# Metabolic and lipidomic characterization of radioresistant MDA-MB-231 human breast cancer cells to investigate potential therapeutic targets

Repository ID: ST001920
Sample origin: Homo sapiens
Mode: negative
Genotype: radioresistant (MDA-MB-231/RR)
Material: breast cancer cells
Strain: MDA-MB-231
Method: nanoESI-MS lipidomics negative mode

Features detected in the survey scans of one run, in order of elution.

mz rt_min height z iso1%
611.1 1.20 6.4e3 - -
761.5 1.20 6.1e3 - -
577.6 1.20 4.9e3 - -
758.1 1.20 4.8e3 - -
580.8 1.20 3.5e3 - -
632.6 1.20 3.4e3 - -
721.5 1.20 3.4e3 - -
1037.9 1.20 2.7e3 - -
618.4 1.20 2.7e3 - -
568.2 1.20 6.5e3 - -
587.5 1.20 5.2e3 - -
550.1 1.20 4.8e3 - -
539.7 1.20 4.4e3 - -
597.2 1.20 4.3e3 - -
761.9 1.20 4.0e3 - -
577.2 1.20 3.5e3 - -
634.3 1.20 3.1e3 - -
844.5 1.20 2.8e3 1 68
511.1 1.21 5.7e3 - -
614.2 1.21 3.9e3 - -
617.0 1.21 3.6e3 - -
606.1 1.21 3.5e3 - -
591.6 1.21 3.5e3 - -
610.3 1.21 6.8e3 - -
607.0 1.21 6.3e3 - -
595.0 1.21 5.4e3 - -
590.2 1.21 5.2e3 - -
775.5 1.21 3.8e3 - -
816.3 1.21 3.3e3 - -
862.5 1.21 2.8e3 - -
595.7 1.21 4.4e3 - -
883.6 1.21 3.1e3 1 58
593.3 1.21 4.3e3 - -
810.0 1.21 3.0e3 - -
865.3 1.21 2.9e3 - -
538.2 1.21 5.5e3 - -
606.7 1.21 5.2e3 - -
615.2 1.21 4.2e3 - -
718.8 1.21 4.1e3 - -
719.6 1.21 3.5e3 - -
835.7 1.21 3.4e3 - -
1068.2 1.21 2.7e3 - -
819.4 1.22 4.5e3 1 49
757.8 1.22 3.4e3 - -
1066.2 1.22 3.2e3 - -
818.0 1.22 2.9e3 - -
1068.5 1.22 2.8e3 - -
784.7 1.22 4.7e3 - -
791.5 1.22 2.9e3 - -
1060.6 1.22 2.7e3 - -
595.2 1.22 6.0e3 - -
612.8 1.22 4.6e3 - -
552.1 1.22 4.4e3 - -
784.3 1.22 3.3e3 - -
888.6 1.22 3.0e3 - -
648.3 1.22 2.8e3 - -
808.4 1.22 5.5e3 1 72
808.7 1.22 4.4e3 - -
632.1 1.22 3.7e3 - -
750.5 1.22 3.5e3 - -
533.8 1.22 3.3e3 - -
819.7 1.22 3.1e3 - -
616.2 1.23 6.6e3 - -
538.9 1.23 6.4e3 - -
749.6 1.23 3.7e3 - -
808.9 1.23 3.7e3 - -
762.8 1.23 3.0e3 - -
576.1 1.23 5.0e3 - -
722.5 1.23 3.7e3 - -
805.4 1.23 3.5e3 - -
626.2 1.23 3.5e3 - -
642.2 1.23 3.2e3 - -
833.3 1.23 3.2e3 - -
836.6 1.23 3.1e3 - -
1040.7 1.23 3.1e3 - -
1062.2 1.23 2.8e3 - -
836.5 1.23 2.7e3 - -
509.1 1.23 5.1e3 - -
614.0 1.23 4.9e3 - -
616.9 1.23 3.0e3 - -
748.6 1.23 6.5e3 - -
886.5 1.23 5.9e3 - -
614.3 1.23 5.1e3 - -
534.3 1.23 4.7e3 - -
540.1 1.23 4.2e3 - -
766.5 1.23 3.6e3 - -
762.3 1.23 3.5e3 - -
792.4 1.23 3.0e3 - -
567.4 1.24 4.7e3 - -
551.0 1.24 3.9e3 - -
790.1 1.24 3.8e3 - -
810.5 1.24 3.5e3 - -
533.0 1.24 3.2e3 - -
1067.2 1.24 3.1e3 - -
605.8 1.24 2.8e3 - -
612.9 1.24 6.3e3 - -
592.1 1.24 5.4e3 - -
558.2 1.24 4.3e3 - -
863.5 1.24 3.9e3 - -
750.7 1.24 3.3e3 1 62
618.1 1.24 3.1e3 1 63
693.5 1.24 2.9e3 - -
1039.0 1.24 2.9e3 - -
510.8 1.24 4.3e3 - -
606.1 1.24 3.5e3 - -
556.5 1.24 3.3e3 - -
721.5 1.24 3.1e3 - -
1065.7 1.24 3.0e3 - -
833.6 1.24 3.0e3 - -
809.8 1.24 2.9e3 - -
1059.8 1.24 2.9e3 - -
580.1 1.24 4.7e3 - -
656.0 1.24 3.0e3 - -
557.0 1.24 5.7e3 - -
550.1 1.24 4.7e3 - -
612.7 1.24 4.1e3 - -
615.6 1.24 4.1e3 - -
863.8 1.24 3.6e3 - -
549.3 1.24 2.9e3 - -
558.6 1.25 5.5e3 - -
587.9 1.25 5.4e3 - -
790.3 1.25 4.7e3 1 31
600.2 1.25 3.5e3 1 59
1062.7 1.25 3.1e3 1 100
561.0 1.25 6.9e3 - -
719.6 1.25 3.8e3 - -
626.1 1.25 3.4e3 - -
1039.6 1.25 2.9e3 - -
632.3 1.25 4.6e3 - -
595.6 1.25 4.5e3 - -
757.6 1.25 3.0e3 - -
642.0 1.25 2.9e3 1 54
576.1 1.25 4.7e3 - -
818.6 1.25 4.5e3 - -
617.0 1.25 4.2e3 - -
1064.3 1.25 3.6e3 - -
630.3 1.25 3.4e3 - -
834.5 1.25 3.1e3 - -
832.6 1.25 2.9e3 - -
509.0 1.26 4.9e3 - -
807.0 1.26 4.2e3 - -
553.2 1.26 3.0e3 - -
831.5 1.26 3.0e3 - -
1037.5 1.26 2.9e3 - -
590.1 1.26 5.2e3 - -
579.2 1.26 3.9e3 - -
614.7 1.26 3.6e3 - -
557.7 1.26 3.3e3 - -
791.4 1.26 3.1e3 - -
583.1 1.26 6.9e3 - -
887.6 1.26 5.6e3 1 54
582.0 1.26 4.8e3 - -
835.4 1.26 4.0e3 - -
864.5 1.26 3.4e3 1 71
633.2 1.26 3.2e3 - -
887.4 1.26 3.6e3 1 84
844.5 1.26 3.2e3 - -
567.0 1.27 5.4e3 - -
552.1 1.27 4.2e3 - -
759.2 1.27 4.0e3 - -
615.5 1.27 3.9e3 - -
1067.1 1.27 3.5e3 - -
631.0 1.27 3.5e3 - -
568.1 1.27 6.1e3 - -
609.9 1.27 6.1e3 - -
600.2 1.27 4.0e3 - -
540.1 1.27 3.7e3 - -
549.1 1.27 3.3e3 - -
776.5 1.27 3.2e3 - -
807.3 1.27 6.3e3 - -
558.3 1.27 4.6e3 - -
819.4 1.27 4.1e3 1 57
775.6 1.27 3.6e3 - -
1042.5 1.27 2.9e3 - -
792.5 1.27 2.7e3 - -
718.6 1.27 5.7e3 - -
588.9 1.27 3.9e3 - -
1068.1 1.27 3.6e3 1 54
1065.9 1.27 3.2e3 - -
804.2 1.27 2.8e3 - -
886.6 1.27 5.0e3 - -
835.5 1.27 4.2e3 - -
1066.4 1.27 3.7e3 - -
1062.6 1.27 3.3e3 - -
510.1 1.27 3.3e3 - -
776.5 1.27 3.3e3 - -
640.0 1.27 3.3e3 - -
761.8 1.28 4.2e3 - -
861.6 1.28 3.2e3 - -
1069.0 1.28 3.1e3 1 80
558.4 1.28 5.8e3 - -
534.3 1.28 4.9e3 - -
790.2 1.28 4.2e3 - -
581.3 1.28 3.2e3 - -
576.9 1.28 3.2e3 - -
1060.5 1.28 2.8e3 - -
613.3 1.28 5.3e3 - -
591.1 1.28 3.9e3 - -
634.2 1.28 2.9e3 - -
575.5 1.28 2.7e3 - -
